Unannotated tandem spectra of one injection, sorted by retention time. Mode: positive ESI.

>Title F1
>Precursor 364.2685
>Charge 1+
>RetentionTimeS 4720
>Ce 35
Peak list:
121.111,18
122.975,7
150.836,9
153.193,5
155.004,9
156.836,8
161.072,6
165.056,8
179.094,5
185.164,16
203.146,14
229.077,5
247.106,12
281.303,7
294.108,5
297.117,5
299.359,5
305.133,34
318.248,8
322.306,7
323.392,8
329.085,27
333.188,9
339.813,6
345.960,100
347.078,55
348.968,11
350.330,5

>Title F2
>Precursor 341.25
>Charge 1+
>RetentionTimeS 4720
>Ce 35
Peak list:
106.897,2
142.977,1
146.912,2
156.832,2
169.134,1
189.202,1
203.063,1
211.106,2
231.041,1
247.255,3
255.285,2
270.888,3
295.296,2
298.945,3
319.227,1
323.349,100

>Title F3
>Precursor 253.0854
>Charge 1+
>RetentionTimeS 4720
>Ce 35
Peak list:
82.956,6
94.946,4
128.988,14
132.893,7
134.951,3
141.090,3
151.043,57
151.883,2
154.928,3
157.161,3
166.014,2
169.158,3
187.137,14
194.867,8
199.251,16
203.806,3
205.863,6
207.033,6
208.169,9
209.888,6
211.139,2
217.067,24
225.224,18
226.056,3
235.019,100
237.965,15
238.862,5
242.187,4

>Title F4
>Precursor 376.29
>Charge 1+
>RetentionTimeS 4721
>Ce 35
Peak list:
114.133,1
137.166,8
169.113,7
181.155,2
195.923,2
209.091,5
221.032,3
239.249,4
249.297,2
259.322,7
269.194,2
284.172,7
291.263,3
309.374,2
313.268,1
316.291,4
323.180,1
325.114,3
326.161,3
327.036,9
330.133,7
340.745,4
341.419,41
345.050,6
348.196,3
358.709,100
359.366,12

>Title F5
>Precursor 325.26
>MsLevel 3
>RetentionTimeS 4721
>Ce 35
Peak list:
95.175,3
109.140,7
123.091,4
128.976,6
135.068,4
137.058,4
143.140,5
151.098,12
155.199,3
163.082,4
165.046,7
169.106,7
180.971,3
183.065,4
197.053,14
207.270,5
209.230,9
211.051,8
214.996,5
223.104,3
225.211,6
229.294,5
237.239,9
247.265,51
269.310,4
279.313,3
289.180,5
307.259,100

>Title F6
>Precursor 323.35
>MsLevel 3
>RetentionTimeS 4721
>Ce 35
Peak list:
109.106,11
121.055,9
133.140,11
142.989,12
147.095,33
149.164,11
157.080,14
169.150,11
171.066,8
181.125,10
183.326,12
193.247,9
197.092,7
199.016,8
205.183,18
209.463,8
213.231,15
223.249,8
229.170,14
239.293,19
245.224,19
247.309,33
253.307,19
277.132,16
279.310,14
287.141,8
303.241,11
305.322,100

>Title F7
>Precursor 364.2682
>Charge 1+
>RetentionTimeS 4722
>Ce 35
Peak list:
106.936,10
109.025,12
137.063,26
151.133,19
164.871,7
171.132,25
181.208,5
201.954,6
207.117,13
211.203,8
219.166,15
226.278,6
234.214,11
257.210,5
269.147,11
295.079,6
297.329,6
305.333,14
311.213,9
315.176,6
318.249,8
320.092,8
329.149,9
332.946,10
343.267,10
346.113,100
346.738,12
347.375,33

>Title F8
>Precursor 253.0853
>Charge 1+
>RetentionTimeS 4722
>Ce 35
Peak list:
123.044,5
135.067,11
141.075,18
146.965,5
150.961,87
152.109,32
167.064,6
169.873,8
178.827,11
185.109,15
188.925,24
198.829,4
217.051,50
222.831,4
224.966,6
235.256,100
238.186,31

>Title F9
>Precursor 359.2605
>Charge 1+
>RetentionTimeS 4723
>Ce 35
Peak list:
210.910,1
233.200,2
239.152,2
247.208,2
269.154,2
269.863,1
273.201,1
274.051,2
277.203,4
299.324,3
309.887,2
313.225,2
314.039,1
315.375,3
321.340,1
323.217,3
325.318,1
328.801,2
341.298,100
349.997,3

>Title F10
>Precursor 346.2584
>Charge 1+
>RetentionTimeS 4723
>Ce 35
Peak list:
122.026,12
136.948,7
147.033,14
150.996,12
162.974,8
164.973,12
168.917,10
178.111,10
183.074,12
196.954,9
199.076,9
235.199,13
243.089,15
249.103,10
253.246,19
261.707,19
275.297,80
279.200,61
286.309,7
293.043,83
296.371,6
297.062,7
303.290,9
310.135,75
310.817,17
315.168,10
328.209,100
329.131,43

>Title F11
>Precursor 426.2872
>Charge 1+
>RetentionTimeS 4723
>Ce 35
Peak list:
213.100,10
261.306,20
280.201,20
283.300,16
285.031,12
291.911,30
316.150,10
321.080,23
331.254,39
339.401,10
362.047,27
366.178,69
377.135,14
380.011,33
382.010,21
385.206,19
405.212,54
408.132,73
409.251,69
411.455,63
417.841,100

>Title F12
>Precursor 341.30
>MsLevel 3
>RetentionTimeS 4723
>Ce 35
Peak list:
106.936,7
121.196,15
126.999,12
139.796,5
152.914,4
173.127,8
176.988,4
233.259,15
242.973,8
247.054,14
251.288,20
280.665,11
323.188,100
323.790,4

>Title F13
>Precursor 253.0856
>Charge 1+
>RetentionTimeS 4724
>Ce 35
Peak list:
79.020,4
106.923,3
111.010,4
137.012,5
138.999,4
145.918,4
146.994,5
149.074,5
151.002,100
154.061,3
162.823,3
167.067,9
171.186,5
178.165,8
179.137,5
184.900,8
186.945,5
189.077,7
193.127,12
195.018,7
205.076,5
207.136,18
209.170,4
217.239,25
225.103,32
231.818,4
235.233,44
238.070,7

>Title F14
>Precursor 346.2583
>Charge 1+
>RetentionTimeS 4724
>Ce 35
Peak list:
109.120,37
122.999,5
136.824,4
141.108,12
145.089,5
162.926,5
165.046,5
185.015,5
193.102,10
199.064,7
207.243,5
209.194,11
221.110,7
223.048,5
225.186,14
232.951,7
235.035,12
241.241,4
249.024,5
253.196,7
293.281,23
295.119,6
299.967,5
301.206,5
310.329,28
311.041,20
328.361,100
329.311,62

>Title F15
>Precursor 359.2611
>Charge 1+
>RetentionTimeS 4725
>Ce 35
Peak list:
233.076,2
247.116,2
251.195,14
254.712,1
265.255,5
287.304,2
291.271,1
292.866,2
294.171,1
299.162,2
310.876,1
313.310,2
315.310,3
316.960,3
327.876,2
341.316,100
357.307,1

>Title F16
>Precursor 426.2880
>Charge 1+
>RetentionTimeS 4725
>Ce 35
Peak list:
137.026,16
173.050,7
191.110,4
203.156,9
226.088,20
245.285,15
279.852,36
284.356,6
295.034,15
309.877,54
314.295,29
315.116,5
333.974,6
336.295,43
339.338,31
340.342,18
349.338,19
372.195,11
373.336,16
377.167,21
382.845,26
390.311,9
391.042,8
395.015,8
398.204,19
408.228,100
409.139,5
416.917,12

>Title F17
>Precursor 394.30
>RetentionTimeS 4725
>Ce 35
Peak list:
137.102,52
187.055,22
189.226,34
274.267,29
277.169,19
301.080,29
334.255,100
340.227,54
348.161,81
352.079,65
359.300,12
376.096,98
377.151,65

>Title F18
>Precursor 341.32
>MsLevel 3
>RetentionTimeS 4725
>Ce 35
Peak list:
149.182,11
201.229,8
243.355,21
247.404,12
297.427,35
323.261,100

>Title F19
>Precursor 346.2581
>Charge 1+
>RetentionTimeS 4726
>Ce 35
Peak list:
136.956,10
151.043,6
162.980,5
168.890,10
179.027,12
191.056,5
193.009,5
211.150,10
223.125,5
225.243,12
226.929,7
235.158,8
241.118,5
251.101,7
255.109,5
267.326,8
268.846,15
275.102,36
279.200,9
282.333,9
295.257,7
297.019,10
310.366,29
311.098,23
315.016,8
328.338,51
329.195,100
336.665,18

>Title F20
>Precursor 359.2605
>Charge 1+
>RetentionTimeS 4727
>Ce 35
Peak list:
201.093,1
202.838,5
247.130,2
251.260,16
264.777,4
269.300,2
274.137,4
292.360,1
297.338,2
310.077,4
313.385,3
315.281,5
323.374,11
328.172,6
341.268,100
342.178,4

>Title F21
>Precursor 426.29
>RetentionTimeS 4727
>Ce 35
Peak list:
135.048,6
188.813,5
237.760,4
241.134,12
265.192,3
266.172,8
267.817,3
280.907,7
283.302,9
295.755,18
324.328,6
332.796,8
334.208,8
336.166,3
340.235,10
341.362,7
342.752,4
354.835,10
363.159,10
366.663,4
373.253,7
381.349,9
383.127,6
390.844,25
398.294,7
399.134,12
408.295,100
409.256,29

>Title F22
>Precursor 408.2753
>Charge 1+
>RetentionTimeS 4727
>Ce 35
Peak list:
128.981,24
131.101,14
157.022,24
167.065,13
170.934,15
188.927,35
243.307,24
247.253,12
267.230,44
273.092,75
283.265,58
286.789,40
294.302,37
305.008,28
323.164,39
327.263,37
337.310,57
341.242,51
353.390,7
355.197,86
359.404,51
362.239,19
366.824,87
379.071,19
380.159,12
391.304,100

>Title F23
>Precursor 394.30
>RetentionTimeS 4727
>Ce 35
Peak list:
207.224,8
217.996,19
227.085,15
229.181,23
236.105,18
270.964,12
287.078,9
296.059,7
327.351,6
336.289,19
337.378,5
341.292,39
345.169,9
348.413,19
358.987,21
363.236,9
370.910,11
376.418,15
377.381,100
390.663,14

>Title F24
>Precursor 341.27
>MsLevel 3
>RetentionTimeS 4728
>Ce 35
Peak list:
121.124,5
147.106,3
159.146,8
161.005,2
170.817,3
173.192,7
177.407,9
205.249,3
213.094,2
233.337,9
247.289,3
251.357,13
256.853,3
267.471,3
299.034,3
305.226,4
323.259,100

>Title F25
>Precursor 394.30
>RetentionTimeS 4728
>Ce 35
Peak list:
144.876,11
150.069,5
151.101,19
208.854,10
221.202,27
257.226,6
267.242,11
283.076,5
294.340,37
297.078,19
304.958,10
318.192,7
331.033,20
332.224,16
340.119,22
341.324,85
345.373,42
353.411,8
358.149,25
359.187,27
363.914,16
373.691,19
376.394,100
377.376,57
379.413,7

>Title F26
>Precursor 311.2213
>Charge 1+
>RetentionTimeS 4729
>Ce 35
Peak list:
94.986,1
143.064,1
163.174,1
183.134,2
196.962,3
211.112,3
213.216,1
225.083,2
237.201,2
253.226,4
265.184,3
267.038,3
269.300,2
275.147,18
293.266,100

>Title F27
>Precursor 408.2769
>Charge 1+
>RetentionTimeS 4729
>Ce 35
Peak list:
114.961,22
173.116,27
213.038,26
241.171,30
251.831,18
274.242,31
318.822,48
323.307,58
343.284,20
343.967,25
355.297,76
359.241,8
362.836,6
373.383,37
377.089,28
390.912,100
393.334,45

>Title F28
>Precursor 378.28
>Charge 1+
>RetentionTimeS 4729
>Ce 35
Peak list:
135.025,21
137.098,12
145.132,14
155.128,11
164.049,4
175.159,26
179.046,8
188.804,8
194.932,4
199.069,19
216.037,22
226.994,6
232.876,15
233.881,11
238.915,10
246.188,10
249.315,4
268.833,20
283.214,7
297.181,4
311.217,4
328.982,11
335.309,8
336.344,10
347.963,11
350.236,26
360.219,100
361.279,20

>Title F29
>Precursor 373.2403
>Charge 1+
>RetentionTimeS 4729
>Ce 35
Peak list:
139.117,7
169.166,8
197.069,8
199.193,7
203.150,7
211.197,6
215.080,4
249.814,9
253.247,6
279.306,24
281.270,6
283.073,34
309.170,11
311.303,9
312.062,10
327.312,11
329.084,8
337.146,11
339.339,12
340.183,14
341.309,9
342.370,8
343.028,21
352.151,6
355.242,100
356.735,13
358.237,38
363.978,10

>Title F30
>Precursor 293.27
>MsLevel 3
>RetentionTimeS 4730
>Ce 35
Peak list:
95.613,9
99.038,7
113.106,14
114.872,2
137.296,13
153.166,3
157.387,4
172.924,12
177.354,5
179.283,13
181.181,8
183.161,4
191.328,3
193.140,4
209.091,3
210.968,6
218.995,4
221.229,4
231.040,3
232.933,5
235.037,24
236.999,6
246.711,5
249.269,14
251.001,26
257.424,7
265.063,6
275.225,100

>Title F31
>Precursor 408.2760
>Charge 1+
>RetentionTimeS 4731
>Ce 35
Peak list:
146.998,4
197.150,6
199.087,17
216.813,4
229.129,11
235.299,5
241.032,7
269.194,9
271.077,6
294.719,7
299.113,15
323.378,21
324.232,4
327.258,8
337.314,9
341.301,35
347.836,6
350.035,11
355.210,11
358.060,16
359.290,45
371.413,5
372.294,8
372.947,34
384.781,4
389.856,6
390.457,100
399.002,4

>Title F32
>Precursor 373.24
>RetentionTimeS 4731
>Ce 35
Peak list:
161.052,2
182.844,8
185.068,3
201.123,2
211.179,4
228.134,4
228.829,4
243.083,3
254.963,3
261.295,7
265.279,3
279.258,17
283.234,5
296.934,6
299.058,4
309.253,4
313.332,5
327.370,20
337.355,5
338.981,5
340.418,16
343.403,4
344.285,4
345.830,4
355.210,100
355.865,10
356.941,11
358.225,8

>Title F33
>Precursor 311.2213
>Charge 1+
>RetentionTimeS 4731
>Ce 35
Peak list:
127.171,1
142.816,3
154.934,1
163.150,1
167.012,1
168.986,2
181.217,1
195.156,2
197.193,5
206.868,1
209.010,2
211.120,3
213.146,3
227.125,2
237.112,1
243.084,2
247.117,2
253.256,6
265.312,2
275.263,18
283.159,3
293.198,100
302.104,2

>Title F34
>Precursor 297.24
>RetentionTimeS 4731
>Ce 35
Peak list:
138.943,2
152.979,1
170.874,1
183.018,2
192.869,2
197.005,3
199.234,1
206.969,1
209.171,1
211.129,2
218.993,1
221.227,1
224.867,5
239.179,4
243.138,7
251.185,2
261.145,7
269.226,2
279.166,100
281.114,1
288.081,3

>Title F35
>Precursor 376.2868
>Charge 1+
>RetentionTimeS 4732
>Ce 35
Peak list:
123.128,13
125.010,6
137.084,31
139.126,6
147.042,7
154.917,7
217.043,13
219.129,11
221.844,6
262.007,19
265.198,10
288.701,11
291.203,7
291.973,10
293.131,12
305.363,10
317.955,22
322.194,7
326.130,8
329.267,5
332.795,18
342.345,6
343.069,54
360.059,100
361.068,75
361.694,5
369.933,11
371.976,15

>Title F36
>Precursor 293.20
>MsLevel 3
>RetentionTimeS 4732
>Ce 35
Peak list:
105.004,9
123.045,8
125.052,17
139.138,12
141.083,14
148.991,23
153.194,9
154.893,18
167.069,24
174.996,11
183.239,9
195.175,5
204.936,14
209.220,27
211.194,53
215.373,9
217.194,6
235.256,83
237.375,7
251.333,10
265.154,21
275.222,100

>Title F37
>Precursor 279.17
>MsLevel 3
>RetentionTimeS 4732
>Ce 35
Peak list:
92.991,6
94.992,2
99.136,4
109.183,18
113.072,2
121.074,7
123.085,5
132.871,4
159.132,3
163.069,7
166.974,4
169.206,2
177.138,8
179.261,4
193.001,2
195.123,9
203.202,10
219.419,3
221.188,19
223.340,2
233.088,15
235.499,2
237.044,11
243.100,56
249.202,4
250.141,7
251.246,10
261.249,100

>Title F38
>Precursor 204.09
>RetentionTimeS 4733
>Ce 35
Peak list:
83.987,8
97.010,5
108.124,1
113.946,49
125.959,30
126.939,3
137.924,14
143.977,100
144.868,6
155.842,14
162.038,2
167.994,81
174.074,2
176.197,1
185.993,54

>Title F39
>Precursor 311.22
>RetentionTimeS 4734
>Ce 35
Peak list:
142.916,1
169.093,1
183.167,2
194.877,2
197.041,3
209.216,1
211.186,4
212.905,1
237.079,2
242.848,1
244.271,1
253.109,3
257.202,1
265.217,2
269.851,2
275.238,21
293.185,100

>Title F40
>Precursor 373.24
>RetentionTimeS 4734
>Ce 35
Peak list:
187.243,6
197.036,6
211.126,16
229.212,7
232.943,5
240.860,5
243.040,5
263.142,5
265.165,14
279.240,31
281.179,14
282.755,4
291.252,6
293.131,4
311.213,7
313.259,11
332.394,4
337.089,11
339.301,15
340.114,18
341.390,3
343.138,16
355.181,100
355.793,6
357.148,5
358.190,42
358.791,4
364.362,5

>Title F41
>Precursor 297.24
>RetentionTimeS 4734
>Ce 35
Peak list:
136.982,1
139.073,3
183.035,4
203.149,1
207.046,1
211.089,4
218.929,5
237.127,2
239.080,10
242.991,11
252.926,3
255.155,1
260.982,11
268.924,2
275.911,3
279.198,100
288.227,3

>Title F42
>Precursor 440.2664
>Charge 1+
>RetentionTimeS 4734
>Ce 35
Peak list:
138.948,16
203.086,76
300.028,19
327.233,18
341.900,22
371.317,79
379.415,46
404.280,72
405.097,47
421.400,20
422.120,100
423.023,53
423.748,57

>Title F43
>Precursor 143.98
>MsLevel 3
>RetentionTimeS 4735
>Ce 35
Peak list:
83.960,3
125.912,100

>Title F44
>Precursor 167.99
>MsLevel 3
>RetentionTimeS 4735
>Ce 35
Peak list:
85.085,8
98.935,10
109.924,33
122.125,7
126.025,100
137.854,57
140.087,18
150.161,30

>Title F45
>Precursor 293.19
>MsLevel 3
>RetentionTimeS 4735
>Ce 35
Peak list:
94.942,3
98.985,2
153.123,3
155.094,2
163.163,5
165.077,5
167.117,4
177.225,4
181.184,2
182.891,2
189.329,3
190.976,2
193.307,5
194.928,2
197.204,9
209.178,2
211.111,10
217.615,2
223.219,5
231.103,2
235.191,37
247.292,6
249.212,2
251.314,5
257.174,11
265.226,4
273.565,2
275.187,100

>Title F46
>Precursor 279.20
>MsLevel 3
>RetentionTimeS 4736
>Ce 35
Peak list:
95.132,12
97.041,10
105.039,24
133.024,3
140.575,11
147.185,19
155.202,20
164.942,53
167.154,6
169.129,6
177.084,9
195.351,6
203.700,5
209.285,17
221.253,85
223.105,17
231.340,6
236.833,6
243.256,44
249.124,37
251.089,8
261.197,100

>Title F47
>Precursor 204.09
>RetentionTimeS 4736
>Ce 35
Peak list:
95.917,15
97.020,2
113.996,55
125.919,58
126.859,4
138.013,32
143.904,100
145.042,4
150.042,11
155.941,22
161.999,6
162.963,2
167.991,100
174.067,3
186.106,53
186.828,2

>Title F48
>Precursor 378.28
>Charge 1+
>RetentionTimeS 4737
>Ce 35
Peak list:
109.071,5
119.098,7
125.016,4
140.985,5
155.102,5
169.114,4
184.119,4
195.217,3
199.784,23
215.113,3
243.811,4
253.080,6
271.058,3
272.270,6
289.352,11
290.228,6
298.353,11
327.150,7
329.192,4
335.098,11
336.669,4
340.019,9
342.152,10
343.370,5
344.005,8
347.264,5
360.227,100
361.216,58

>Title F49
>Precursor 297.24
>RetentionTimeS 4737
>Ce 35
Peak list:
109.029,1
120.928,1
139.101,3
162.942,1
169.081,1
196.867,3
203.163,1
206.998,2
209.104,1
213.154,1
219.252,2
225.043,2
227.211,1
236.998,9
239.298,9
243.129,8
251.151,4
255.164,3
256.142,1
261.065,14
269.254,3
279.220,100
288.156,3

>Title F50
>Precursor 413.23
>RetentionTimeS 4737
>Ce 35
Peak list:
197.170,5
215.006,6
225.225,10
229.214,8
235.206,6
241.170,9
243.259,14
251.297,10
262.252,8
265.230,10
269.183,5
276.181,9
291.252,15
297.264,5
301.116,10
309.345,6
311.141,9
313.388,19
315.140,10
319.346,30
325.132,8
327.306,7
334.728,6
339.277,6
352.291,7
366.863,12
377.450,9
395.323,100

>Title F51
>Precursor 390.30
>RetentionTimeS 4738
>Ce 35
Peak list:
187.226,1
247.116,1
299.217,2
317.881,1
323.222,2
341.298,100
343.405,2
352.077,2
354.969,6
357.324,3
359.233,16
372.220,6
373.264,4
375.370,1

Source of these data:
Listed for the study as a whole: food metagenome, blank sample
Mass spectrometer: LTQ-FT (Thermo Fisher Scientific)
Sample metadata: food: Lactic acid bacteria beverages; organism: food metagenome
Study: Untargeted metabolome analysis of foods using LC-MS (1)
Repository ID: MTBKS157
